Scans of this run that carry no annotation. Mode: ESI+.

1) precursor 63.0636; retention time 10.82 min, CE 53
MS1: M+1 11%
idx	Product m/z	Relative
1	51.8530	53
2	59.6632	67
3	63.0637	1000
4	63.0667	149

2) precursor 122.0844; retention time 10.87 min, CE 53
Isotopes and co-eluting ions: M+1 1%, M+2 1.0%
idx	Product m/z	Relative
1	75.0757	1000
2	79.0544	14
3	105.0700	62
4	122.0846	177

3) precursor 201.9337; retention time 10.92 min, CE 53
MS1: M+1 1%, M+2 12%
idx	Product m/z	Relative
1	63.8942	39
2	71.9982	37
3	92.0049	43
4	144.0810	85
5	164.9818	42
6	201.9341	1000

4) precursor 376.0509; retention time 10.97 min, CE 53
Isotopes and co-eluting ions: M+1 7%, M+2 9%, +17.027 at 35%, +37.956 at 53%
idx	Product m/z	Relative
1	67.0544	11
2	70.0653	10
3	72.0809	67
4	79.0543	11
5	90.0917	11
6	91.0542	15
7	108.0115	118
8	126.0221	1000
9	251.0368	375
10	251.0638	14

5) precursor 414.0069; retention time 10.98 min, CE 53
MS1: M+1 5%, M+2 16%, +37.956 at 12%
idx	Product m/z	Relative
1	70.0654	193
2	71.0686	49
3	163.9779	1000
4	288.9932	121

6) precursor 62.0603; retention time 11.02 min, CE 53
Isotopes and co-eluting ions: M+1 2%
idx	Product m/z	Relative
1	55.6554	14
2	62.0604	1000

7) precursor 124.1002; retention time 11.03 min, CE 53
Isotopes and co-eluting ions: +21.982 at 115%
idx	Product m/z	Relative
1	59.0680	287
2	61.0647	56
3	75.0758	29
4	77.0913	1000
5	79.0381	17

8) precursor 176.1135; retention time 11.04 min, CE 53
idx	Product m/z	Relative
1	57.0525	27
2	58.0655	21
3	68.9482	18
4	85.0743	45
5	91.0542	29
6	98.0778	84
7	100.0933	37
8	101.0695	107
9	111.0812	446
10	114.0722	18
11	129.1048	1000
12	140.0795	18
13	176.1138	45

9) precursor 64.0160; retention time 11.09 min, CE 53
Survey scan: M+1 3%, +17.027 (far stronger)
idx	Product m/z	Relative
1	50.8666	458
2	53.1992	465
3	64.0184	1000

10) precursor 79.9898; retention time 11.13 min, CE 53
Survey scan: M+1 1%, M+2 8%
idx	Product m/z	Relative
1	51.7232	766
2	58.3261	870
3	73.8165	972
4	74.4686	1000
5	77.9976	984

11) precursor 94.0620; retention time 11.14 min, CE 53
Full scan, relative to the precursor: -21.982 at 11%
idx	Product m/z	Relative
1	52.0185	125
2	54.8299	104
3	61.4776	96
4	66.3679	104
5	68.7073	102
6	72.7402	94
7	77.3557	97
8	84.4237	99
9	94.0618	1000

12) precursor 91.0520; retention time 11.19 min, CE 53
idx	Product m/z	Relative
1	58.0398	56
2	61.8910	63
3	71.0686	110
4	73.0843	1000
5	74.0967	64
6	91.0527	126

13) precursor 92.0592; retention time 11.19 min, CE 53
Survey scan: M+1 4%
idx	Product m/z	Relative
1	52.0187	1000
2	75.9635	764
3	92.0592	830

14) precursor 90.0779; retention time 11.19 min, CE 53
idx	Product m/z	Relative
1	56.5529	79
2	62.4229	83
3	72.0809	1000
4	79.3481	73

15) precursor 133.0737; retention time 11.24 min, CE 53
idx	Product m/z	Relative
1	87.0554	24
2	87.0999	37
3	88.0587	45
4	88.0825	12
5	90.0551	549
6	91.0583	1000
7	92.0592	14
8	115.0701	35
9	116.0536	20

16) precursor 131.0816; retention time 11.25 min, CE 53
idx	Product m/z	Relative
1	90.0551	1000

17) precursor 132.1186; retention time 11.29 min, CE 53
idx	Product m/z	Relative
1	87.0554	46
2	87.0791	10
3	90.0551	1000
4	114.0663	28
5	115.0503	17

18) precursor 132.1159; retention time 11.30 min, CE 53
idx	Product m/z	Relative
1	87.0554	49
2	87.0791	10
3	90.0550	1000
4	114.0662	30
5	115.0503	16

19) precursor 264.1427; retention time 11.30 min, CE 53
idx	Product m/z	Relative
1	87.0555	21
2	88.0589	11
3	90.0551	476
4	91.0583	203
5	98.9844	42
6	114.0663	11
7	132.0769	1000
8	133.0810	680
9	247.0588	10

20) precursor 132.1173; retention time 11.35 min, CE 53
idx	Product m/z	Relative
1	86.0965	18
2	87.0554	46
3	87.0791	12
4	90.0551	1000
5	114.0663	28
6	115.0503	14

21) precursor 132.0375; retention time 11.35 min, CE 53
idx	Product m/z	Relative
1	86.0964	16
2	87.0554	49
3	87.0792	11
4	90.0550	1000
5	114.0662	31
6	115.0503	16

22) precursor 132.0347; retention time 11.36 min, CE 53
idx	Product m/z	Relative
1	72.0556	10
2	86.0965	18
3	87.0554	47
4	87.0791	12
5	90.0550	1000
6	114.0662	29
7	115.0503	18

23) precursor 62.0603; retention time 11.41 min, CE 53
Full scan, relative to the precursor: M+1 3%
idx	Product m/z	Relative
1	50.9405	23
2	53.6447	20
3	54.1458	23
4	60.0852	23
5	62.0603	1000

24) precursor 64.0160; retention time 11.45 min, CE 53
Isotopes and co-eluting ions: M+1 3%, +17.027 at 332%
idx	Product m/z	Relative
1	50.0202	392
2	55.4755	374
3	64.0183	1000

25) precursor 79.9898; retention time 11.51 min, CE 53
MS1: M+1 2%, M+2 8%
idx	Product m/z	Relative
1	51.7876	645
2	69.4508	1000
3	74.0913	744

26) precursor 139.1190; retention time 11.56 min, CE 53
idx	Product m/z	Relative
1	62.0604	33
2	69.0663	28
3	71.0291	30
4	74.0869	104
5	92.1103	1000
6	121.0402	58

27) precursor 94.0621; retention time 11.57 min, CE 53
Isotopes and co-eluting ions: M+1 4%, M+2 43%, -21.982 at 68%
idx	Product m/z	Relative
1	52.0186	1000
2	53.0265	540
3	73.0200	437

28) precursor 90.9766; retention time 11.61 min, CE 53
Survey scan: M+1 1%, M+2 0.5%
idx	Product m/z	Relative
1	51.7540	182
2	55.0097	242
3	66.2900	222
4	66.3368	265
5	73.0842	1000
6	81.5899	329

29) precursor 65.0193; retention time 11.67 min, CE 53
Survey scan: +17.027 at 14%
idx	Product m/z	Relative
1	56.0128	965
2	57.3563	1000
3	57.4834	928
4	59.2042	918

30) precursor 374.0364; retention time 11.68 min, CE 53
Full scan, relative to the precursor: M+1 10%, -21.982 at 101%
idx	Product m/z	Relative
1	62.9821	80
2	66.0797	14
3	91.9995	31
4	92.0054	33
5	117.9873	22
6	120.0035	15
7	132.0041	16
8	146.0260	16
9	159.9955	44
10	173.0292	31
11	189.0247	19
12	205.9854	35
13	213.0230	30
14	214.0075	18
15	249.0284	16
16	253.0172	21
17	374.0372	1000

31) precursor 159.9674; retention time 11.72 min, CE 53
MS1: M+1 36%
idx	Product m/z	Relative
1	53.0508	271
2	55.0545	320
3	72.0809	1000
4	73.0842	943
5	90.9768	451
6	91.9801	534
7	115.0544	505
8	119.9859	309
9	132.0806	350
10	138.0419	283

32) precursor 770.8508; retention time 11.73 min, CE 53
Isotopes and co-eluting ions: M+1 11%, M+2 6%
idx	Product m/z	Relative
1	81.9251	17
2	90.9768	1000
3	92.0023	138
4	158.9640	300
5	226.9520	63
6	362.9297	39
7	430.9141	114
8	498.9018	201
9	566.8882	161
10	634.8761	163
11	702.8578	68

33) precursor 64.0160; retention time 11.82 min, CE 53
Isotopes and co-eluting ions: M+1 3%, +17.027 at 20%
idx	Product m/z	Relative
1	50.9284	1000

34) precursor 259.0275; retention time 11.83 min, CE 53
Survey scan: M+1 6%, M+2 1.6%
idx	Product m/z	Relative
1	62.9819	31
2	91.9986	13
3	92.0039	25
4	123.0069	31
5	173.0300	58
6	185.9099	13
7	191.0405	1000
8	194.8827	14

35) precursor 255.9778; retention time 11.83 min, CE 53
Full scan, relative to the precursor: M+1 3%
idx	Product m/z	Relative
1	92.0034	32
2	120.0033	1000
3	158.1327	15
4	187.9906	27

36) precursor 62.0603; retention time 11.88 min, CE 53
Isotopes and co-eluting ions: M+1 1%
idx	Product m/z	Relative
1	57.7753	45
2	62.0603	1000

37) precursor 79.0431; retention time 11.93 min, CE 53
idx	Product m/z	Relative
1	52.0186	1000
2	53.5799	42
3	65.1009	51
4	66.9935	56
5	69.0391	49
6	79.0424	84

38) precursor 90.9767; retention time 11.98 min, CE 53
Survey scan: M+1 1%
idx	Product m/z	Relative
1	50.0154	96
2	71.0686	130
3	73.0843	1000

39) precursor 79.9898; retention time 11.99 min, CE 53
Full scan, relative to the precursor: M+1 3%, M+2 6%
idx	Product m/z	Relative
1	52.5796	938
2	53.0220	806
3	58.6925	797
4	77.3486	1000

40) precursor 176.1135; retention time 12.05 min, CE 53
idx	Product m/z	Relative
1	65.9846	47
2	74.0234	46
3	85.0743	55
4	92.0036	65
5	98.0779	55
6	111.0811	369
7	129.1048	1000

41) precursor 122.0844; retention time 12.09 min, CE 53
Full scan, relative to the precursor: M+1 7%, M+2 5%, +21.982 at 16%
idx	Product m/z	Relative
1	52.8967	13
2	75.0757	1000
3	79.0545	34
4	95.0497	47
5	96.0448	20
6	103.0548	20
7	105.0699	281
8	122.0846	176

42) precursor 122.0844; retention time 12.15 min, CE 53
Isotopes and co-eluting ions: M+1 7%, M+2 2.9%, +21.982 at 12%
idx	Product m/z	Relative
1	59.0679	337
2	77.0913	1000
3	83.0603	127
4	92.0040	122
5	104.0373	85
6	106.9251	77

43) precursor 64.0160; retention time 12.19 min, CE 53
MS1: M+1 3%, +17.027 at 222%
idx	Product m/z	Relative
1	51.5873	358
2	64.0184	1000

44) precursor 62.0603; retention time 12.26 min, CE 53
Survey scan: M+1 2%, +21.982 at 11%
idx	Product m/z	Relative
1	50.7962	48
2	57.1485	51
3	62.0603	1000

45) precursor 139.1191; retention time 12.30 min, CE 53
idx	Product m/z	Relative
1	57.0858	31
2	70.0080	28
3	73.9928	28
4	74.0866	105
5	81.0338	55
6	92.1103	1000
7	94.9832	39
8	122.0683	50

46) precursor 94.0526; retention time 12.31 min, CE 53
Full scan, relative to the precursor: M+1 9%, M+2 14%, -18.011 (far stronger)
idx	Product m/z	Relative
1	52.0187	1000
2	56.8390	380
3	62.3275	369
4	75.0163	417
5	94.0526	623

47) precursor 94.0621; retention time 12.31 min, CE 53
idx	Product m/z	Relative
1	51.9008	365
2	52.0185	1000
3	67.0418	399

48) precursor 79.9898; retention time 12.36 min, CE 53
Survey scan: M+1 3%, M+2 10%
idx	Product m/z	Relative
1	59.0494	851
2	69.5718	873
3	69.9195	1000
4	71.6706	833
5	72.3605	906

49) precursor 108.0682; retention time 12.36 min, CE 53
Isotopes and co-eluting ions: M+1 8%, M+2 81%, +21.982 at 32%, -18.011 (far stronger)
idx	Product m/z	Relative
1	62.9998	1000
2	63.0786	266
3	72.0808	558
4	92.0002	422

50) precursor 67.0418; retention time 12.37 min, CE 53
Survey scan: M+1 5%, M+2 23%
idx	Product m/z	Relative
1	57.7110	1000

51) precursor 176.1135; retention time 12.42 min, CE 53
idx	Product m/z	Relative
1	60.0413	57
2	89.0715	49
3	92.0017	131
4	98.0685	53
5	100.0396	56
6	101.0695	67
7	111.0652	65
8	111.0811	367
9	129.1047	1000

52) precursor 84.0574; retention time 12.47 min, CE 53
idx	Product m/z	Relative
1	56.0499	1000
2	84.0559	436

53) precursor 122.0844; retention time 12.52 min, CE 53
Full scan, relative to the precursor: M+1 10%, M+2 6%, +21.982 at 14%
idx	Product m/z	Relative
1	59.0681	307
2	77.0913	1000
3	83.0604	105
4	92.0032	150

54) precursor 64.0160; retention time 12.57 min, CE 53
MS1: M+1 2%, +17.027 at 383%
idx	Product m/z	Relative
1	51.4820	442
2	51.9397	417
3	52.2348	399
4	57.4996	368
5	58.9427	344
6	64.0184	1000

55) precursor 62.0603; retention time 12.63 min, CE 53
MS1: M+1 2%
idx	Product m/z	Relative
1	50.5673	41
2	54.0096	44
3	57.6516	43
4	62.0603	1000

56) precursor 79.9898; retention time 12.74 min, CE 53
idx	Product m/z	Relative
1	50.4012	795
2	51.9844	941
3	59.7114	1000
4	65.1954	910
5	65.4729	912
6	69.5025	926

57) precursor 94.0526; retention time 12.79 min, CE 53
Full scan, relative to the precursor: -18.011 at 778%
idx	Product m/z	Relative
1	52.0186	1000
2	53.0263	466
3	64.0746	462
4	70.0781	434

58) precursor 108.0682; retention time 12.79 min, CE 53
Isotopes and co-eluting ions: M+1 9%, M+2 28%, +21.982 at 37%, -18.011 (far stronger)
idx	Product m/z	Relative
1	60.0369	274
2	62.9999	1000
3	75.0970	289

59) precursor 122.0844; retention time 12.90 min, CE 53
idx	Product m/z	Relative
1	56.1869	77
2	59.0681	295
3	67.4897	78
4	69.5826	79
5	77.0913	1000
6	92.0026	154

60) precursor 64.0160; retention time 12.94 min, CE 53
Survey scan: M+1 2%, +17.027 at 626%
idx	Product m/z	Relative
1	55.8552	352
2	57.4778	359
3	64.0186	1000

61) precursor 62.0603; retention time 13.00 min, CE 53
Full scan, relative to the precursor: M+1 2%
idx	Product m/z	Relative
1	61.6626	39
2	62.0603	1000

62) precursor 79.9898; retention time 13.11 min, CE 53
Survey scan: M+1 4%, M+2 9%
idx	Product m/z	Relative
1	52.0186	1000
2	70.4057	882

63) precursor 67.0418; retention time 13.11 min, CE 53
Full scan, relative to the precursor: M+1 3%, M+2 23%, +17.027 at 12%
idx	Product m/z	Relative
1	50.3414	1000

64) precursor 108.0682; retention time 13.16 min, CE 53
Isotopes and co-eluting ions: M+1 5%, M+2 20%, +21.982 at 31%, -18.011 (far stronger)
idx	Product m/z	Relative
1	54.9103	265
2	62.9998	1000
3	64.0035	269
4	83.0826	316

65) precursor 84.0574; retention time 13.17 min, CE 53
idx	Product m/z	Relative
1	53.0690	620
2	56.0498	1000

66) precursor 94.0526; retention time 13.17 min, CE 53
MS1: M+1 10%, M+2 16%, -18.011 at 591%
idx	Product m/z	Relative
1	52.0187	1000
2	61.6208	291

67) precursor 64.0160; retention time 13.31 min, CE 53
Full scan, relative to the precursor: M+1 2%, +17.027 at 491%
idx	Product m/z	Relative
1	54.9821	355
2	55.7930	368
3	64.0185	1000

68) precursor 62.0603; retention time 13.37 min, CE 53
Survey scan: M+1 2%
idx	Product m/z	Relative
1	52.5987	36
2	62.0604	1000

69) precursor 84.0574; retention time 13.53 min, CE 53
idx	Product m/z	Relative
1	56.7917	818
2	60.2046	1000
3	61.1079	858
4	61.7397	908
5	63.4466	874
6	71.7234	902

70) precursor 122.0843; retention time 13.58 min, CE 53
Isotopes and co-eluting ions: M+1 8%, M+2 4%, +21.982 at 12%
idx	Product m/z	Relative
1	51.9687	49
2	59.0679	359
3	61.0647	106
4	77.0913	1000

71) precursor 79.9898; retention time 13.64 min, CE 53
idx	Product m/z	Relative
1	50.8432	1000
2	53.0213	713
3	57.4561	798
4	67.1424	800
5	69.2856	939
6	69.5544	909
7	71.1189	769
8	73.8969	802
9	73.9956	909

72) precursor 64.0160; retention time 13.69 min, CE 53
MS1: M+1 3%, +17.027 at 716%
idx	Product m/z	Relative
1	50.2289	276
2	50.5049	274
3	52.4259	270
4	52.7193	303
5	54.1428	293
6	54.3319	312
7	54.4487	282
8	55.1521	317
9	55.5706	350
10	56.6278	279
11	59.8803	306
12	59.9284	297
13	61.5065	379
14	64.0183	1000

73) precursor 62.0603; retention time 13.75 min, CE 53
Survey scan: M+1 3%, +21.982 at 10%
idx	Product m/z	Relative
1	51.5902	50
2	55.6573	51
3	57.7095	60
4	62.0604	1000

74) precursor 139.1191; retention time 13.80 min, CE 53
idx	Product m/z	Relative
1	70.0653	80
2	74.0867	120
3	92.0038	222
4	92.1103	1000
5	121.0399	199
6	139.1227	121

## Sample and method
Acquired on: Thermo Q Exactive Orbitrap
Sample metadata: run type: pooled QC; chromatography: HILIC; Merck SeQuant ZIC-HILIC (150 x 2.1 mm, 5 µm); treatment group: Quality Control; material: Duodenum; sample source: Quality Control
Title: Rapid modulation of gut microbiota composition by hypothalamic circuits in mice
